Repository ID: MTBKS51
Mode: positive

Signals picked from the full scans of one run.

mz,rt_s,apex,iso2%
739.066,297,7.1e1,-
529.017,297,6.8e1,-
720.088,297,5.7e1,-
527.086,297,4.1e1,-
335.157,297,3.5e1,-
339.066,298,1.4e2,-
372.125,298,1.0e2,-
209.072,298,9.4e1,-
733.058,298,7.0e1,-
383.108,298,5.9e1,-
730.088,298,5.1e1,-
326.053,298,4.6e1,-
386.137,298,4.4e1,-
154.984,302,3.6e1,-
341.134,303,5.7e1,-
191.033,303,5.3e1,-
182.192,304,1.0e2,-
128.952,305,7.2e1,-
335.056,305,5.6e1,-
612.090,306,3.9e1,-
143.042,306,3.8e1,-
191.143,308,3.8e1,-
154.985,311,4.3e1,-
437.052,311,6.2e1,-
222.098,312,1.5e2,-
384.144,312,9.5e1,-
238.093,312,6.6e1,-
518.017,312,5.9e1,-
124.112,312,4.0e1,-
400.136,312,6.3e1,-
154.991,316,4.8e1,-
102.014,318,5.7e1,-
747.297,319,7.7e1,-
487.117,319,3.6e1,-
237.112,319,5.2e1,-
839.308,321,7.6e1,-
102.012,322,4.9e1,-
592.161,324,1.3e2,-
207.064,324,9.6e1,-
631.127,324,3.9e1,-
1202.347,325,1.1e2,-
592.169,325,1.3e2,-
624.203,325,5.7e1,-
615.156,325,4.2e1,-
593.164,326,7.7e1,-
369.113,326,6.0e1,-
610.200,326,4.9e1,-
158.004,329,1.2e2,-
610.198,330,7.2e1,-
111.984,330,4.4e1,-
154.988,331,4.3e1,-
141.958,335,6.7e1,-
182.979,339,4.1e1,-
575.161,341,1.4e2,-
777.314,342,1.5e2,-
576.168,342,5.6e1,-
592.168,343,7.0e1,-
603.268,343,5.1e1,-
207.067,345,5.9e1,-
154.991,347,4.8e1,-
111.983,350,3.8e1,-
154.987,351,4.5e1,-
955.199,353,3.6e1,-
516.065,353,6.1e1,-
766.119,353,5.3e1,-
449.074,353,3.7e1,-
478.112,354,7.6e1,-
502.069,354,6.8e1,-
454.079,354,5.0e1,-
531.029,354,4.4e1,-
423.127,354,3.6e1,-
422.117,354,1.5e2,-
202.126,354,1.5e2,-
252.108,354,1.4e2,-
434.066,354,8.7e1,-
524.121,354,4.8e1,-
536.031,355,6.3e1,-
380.148,355,3.9e1,-
955.215,355,3.6e1,-
369.111,358,5.3e1,-
154.994,358,4.2e1,-
355.110,359,3.6e1,-
325.103,360,4.6e1,-
130.009,362,7.5e1,-
154.989,362,5.2e1,-
336.105,366,8.0e1,-
543.195,367,3.6e1,-
575.164,371,9.0e1,-
111.983,374,4.3e1,-
576.167,375,3.7e1,-
596.109,380,4.4e1,-
525.184,381,7.4e1,-
544.198,382,4.2e1,-
111.985,384,4.0e1,-
102.015,385,5.5e1,-
154.989,388,5.1e1,-
182.978,391,4.4e1,-
154.992,393,5.1e1,-
186.960,395,8.1e1,-
154.990,400,5.0e1,-
110.019,404,5.1e1,-
111.982,404,4.2e1,-
143.040,404,3.9e1,-
169.977,405,3.5e1,-
102.014,406,5.0e1,-
154.993,406,4.5e1,-
154.988,407,4.4e1,-
158.004,410,1.3e2,-
154.992,412,4.7e1,-
130.968,412,1.3e2,-
158.002,422,1.1e2,-
182.975,425,4.7e1,-
186.958,425,1.1e2,-
182.979,429,4.1e1,-
169.978,429,3.5e1,-
163.040,429,4.3e1,-
111.984,430,4.8e1,-
154.988,430,5.0e1,-
102.016,430,4.2e1,-
141.960,432,9.5e1,-
154.992,433,5.7e1,-
102.014,442,5.7e1,-
159.967,442,3.6e1,-
128.953,453,9.1e1,-
111.987,461,3.9e1,-
111.983,463,4.3e1,-
169.979,466,3.5e1,-
154.991,468,4.4e1,-
139.993,471,3.6e1,-
154.990,472,5.2e1,-
182.977,472,4.4e1,-
154.992,474,5.1e1,-
186.956,475,9.2e1,-
128.952,475,9.1e1,-
102.017,476,5.3e1,-
482.210,478,7.6e1,-
141.961,479,7.8e1,-
317.051,479,3.8e1,-
519.104,480,3.5e1,-
130.009,482,8.7e1,-
186.958,485,1.2e2,-
482.208,488,4.2e1,-
154.990,488,5.6e1,-
111.986,494,4.2e1,-
228.195,495,7.7e1,-
661.232,497,9.6e1,-
661.238,498,1.0e2,-
102.014,498,5.6e1,-
156.969,498,3.6e1,-
141.963,500,7.1e1,-
158.004,500,1.2e2,-
182.984,500,3.8e1,-
111.984,505,4.1e1,-
141.961,509,7.5e1,-
182.980,519,4.2e1,-
154.989,520,5.6e1,-
154.989,530,5.2e1,-
169.980,530,3.8e1,-
676.252,531,6.8e1,-
139.988,531,3.8e1,-
141.961,533,7.9e1,-
487.093,535,5.1e1,-
795.311,535,3.6e1,-
366.040,535,3.6e1,-
267.121,536,1.5e2,-
474.238,536,1.4e2,-
121.065,536,1.4e2,-
466.215,536,1.1e2,-
405.208,536,9.4e1,-
489.227,536,5.2e1,-
455.208,536,3.9e1,-
147.066,536,3.7e1,-
486.088,536,9.7e1,-
488.253,536,5.5e1,-
432.229,537,1.3e2,-
409.155,537,9.1e1,-
281.101,537,7.2e1,-
182.980,538,3.9e1,-
419.218,539,8.9e1,-
369.163,539,4.3e1,-
141.959,540,6.9e1,-
433.238,541,3.6e1,-
111.985,542,4.3e1,-
409.149,543,5.6e1,-
791.357,543,3.6e1,-
281.096,545,4.4e1,-
115.966,545,3.6e1,-
154.992,545,5.4e1,-
112.017,546,6.9e1,-
281.101,546,3.6e1,-
790.350,548,4.7e1,-
389.180,550,6.2e1,-
405.203,551,3.5e1,-
267.120,552,6.3e1,-
267.124,553,5.3e1,-
102.014,555,4.2e1,-
432.233,555,9.1e1,-
466.211,556,4.1e1,-
675.249,556,3.6e1,-
288.287,557,4.9e1,-
425.122,557,4.2e1,-
242.283,558,9.7e1,-
486.088,559,3.8e1,-
425.129,561,3.8e1,-
409.160,561,4.4e1,-
169.977,564,3.5e1,-
242.286,565,6.8e1,-
128.952,567,8.4e1,-
141.961,568,7.4e1,-
141.959,572,6.7e1,-
111.982,573,3.8e1,-
182.980,573,3.7e1,-
242.284,577,5.3e1,-
102.012,579,3.9e1,-
130.008,579,6.8e1,-
154.991,581,6.1e1,-
111.985,582,4.1e1,-
182.978,586,4.7e1,-
130.009,586,7.5e1,-
139.988,588,3.7e1,-
325.232,589,1.3e2,-
233.190,589,4.8e1,-
504.307,589,3.8e1,-
469.269,590,7.0e1,-
186.958,593,9.6e1,-
141.961,595,7.9e1,-
135.117,598,3.9e1,-
191.180,601,7.5e1,-
469.267,601,3.7e1,-
346.289,602,1.5e2,-
337.231,602,6.0e1,-
135.118,602,7.1e1,-
332.274,603,3.8e1,-
353.259,604,7.7e1,-
659.341,604,3.7e1,-
497.305,604,4.6e1,-
694.377,605,5.5e1,-
347.294,605,4.6e1,-
730.267,605,3.5e1,-
154.989,605,5.7e1,-
297.240,605,5.0e1,-
497.294,605,4.1e1,-
390.315,607,9.6e1,-
381.253,607,3.9e1,-
184.985,608,4.5e1,-
186.961,609,8.9e1,-
376.299,611,5.7e1,-
353.263,612,7.0e1,-
376.303,614,4.3e1,-
154.989,615,3.9e1,-
115.965,615,3.6e1,-
390.313,616,7.6e1,-
354.274,617,4.8e1,-
182.978,617,3.5e1,-
354.278,618,4.8e1,-
139.987,621,4.1e1,-
154.991,624,4.8e1,-
135.118,625,3.6e1,-
139.988,631,4.4e1,-
102.014,631,3.6e1,-
130.968,631,7.2e1,-
154.984,633,4.6e1,-
376.301,635,3.6e1,-
182.978,637,4.6e1,-
128.952,638,6.4e1,-
353.264,638,4.3e1,-
154.983,640,4.9e1,-
154.990,645,4.4e1,-
184.982,647,3.6e1,-
184.984,654,3.6e1,-
139.988,654,4.6e1,-
182.979,655,5.2e1,-
110.019,656,6.9e1,-
154.987,657,3.6e1,-
184.987,660,3.9e1,-
186.958,660,7.7e1,-
186.960,666,8.3e1,-
130.009,669,6.9e1,-
154.987,673,4.0e1,-
128.953,674,4.8e1,-
182.976,676,4.8e1,-
184.986,676,4.6e1,-
186.959,677,7.6e1,-
141.961,677,6.8e1,-
335.277,679,3.5e1,-
184.984,683,5.6e1,-
139.989,689,5.5e1,-
141.963,690,6.2e1,-
154.991,690,4.0e1,-
141.959,691,7.1e1,-
139.991,692,6.0e1,-
184.988,692,4.5e1,-
186.962,699,7.3e1,-
149.954,700,3.8e1,-
454.368,705,3.5e1,-
186.959,705,6.3e1,-
529.396,705,3.5e1,-
379.301,708,4.4e1,-
141.961,709,6.6e1,-
335.272,710,6.1e1,-
410.348,710,5.5e1,-
498.386,711,4.6e1,-
366.313,711,4.2e1,-
542.412,711,4.1e1,-
184.986,711,5.8e1,-
454.360,711,5.0e1,-
485.377,712,4.6e1,-
775.444,713,5.0e1,-
128.954,713,4.0e1,-
440.350,714,9.9e1,-
423.326,714,4.4e1,-
182.975,716,4.7e1,-
335.275,717,7.5e1,-
379.305,717,4.7e1,-
154.992,717,3.6e1,-
528.399,718,1.1e2,-
184.988,718,4.4e1,-
130.010,719,5.4e1,-
423.330,719,3.7e1,-
775.446,721,4.3e1,-
186.963,721,6.8e1,-
149.956,721,3.6e1,-
440.354,722,1.2e2,-
613.396,722,1.0e2,-
366.317,723,5.3e1,-
792.472,724,4.2e1,-
542.412,724,3.9e1,-
484.375,726,1.4e2,-
335.276,726,7.4e1,-
441.354,726,3.7e1,-
454.365,726,7.2e1,-
130.969,727,4.1e1,-
141.962,727,6.6e1,-
139.989,728,6.6e1,-
424.347,728,3.5e1,-
423.327,729,5.1e1,-
379.300,729,5.5e1,-
454.369,730,6.6e1,-
616.448,731,5.3e1,-
380.327,732,3.9e1,-
485.377,733,4.7e1,-
440.350,734,1.3e2,-
410.344,734,6.5e1,-
498.390,734,6.1e1,-
529.402,734,4.4e1,-
613.397,735,8.2e1,-
775.438,735,3.8e1,-
401.278,735,3.7e1,-
572.425,736,9.2e1,-
528.401,737,1.2e2,-
454.372,737,6.2e1,-
410.340,738,7.3e1,-
454.363,738,6.7e1,-
441.355,738,3.7e1,-
484.376,738,1.3e2,-
366.320,739,5.8e1,-
379.298,739,5.5e1,-
423.323,739,4.2e1,-
335.278,739,8.0e1,-
424.352,740,4.1e1,-
396.327,740,7.4e1,-
141.961,741,6.0e1,-
223.988,741,3.5e1,-
775.446,743,3.9e1,-
410.345,744,5.2e1,-
143.962,744,4.7e1,-
143.965,745,4.2e1,-
556.426,747,4.7e1,-
149.025,748,1.1e2,-
600.454,748,3.6e1,-
184.987,750,6.9e1,-
154.980,750,4.6e1,-
186.969,752,6.6e1,-
512.405,753,5.7e1,-
182.971,754,5.7e1,-
600.448,754,4.0e1,-
141.987,756,3.9e1,-
279.157,758,3.8e1,-
158.962,760,8.6e1,-
440.347,760,5.9e1,-
512.398,760,5.2e1,-
556.438,761,4.7e1,-
498.389,762,3.8e1,-
366.320,762,3.7e1,-
484.370,763,6.2e1,-
140.996,764,4.2e1,-
454.370,764,4.1e1,-
182.966,764,5.8e1,-
396.331,766,3.8e1,-
335.279,767,4.4e1,-
498.386,767,3.5e1,-
113.016,767,4.3e1,-
158.003,769,6.8e1,-
512.406,769,5.8e1,-
556.425,769,5.3e1,-
528.403,769,5.3e1,-
572.426,769,3.7e1,-
484.371,769,5.7e1,-
512.397,770,5.3e1,-
410.341,770,4.7e1,-
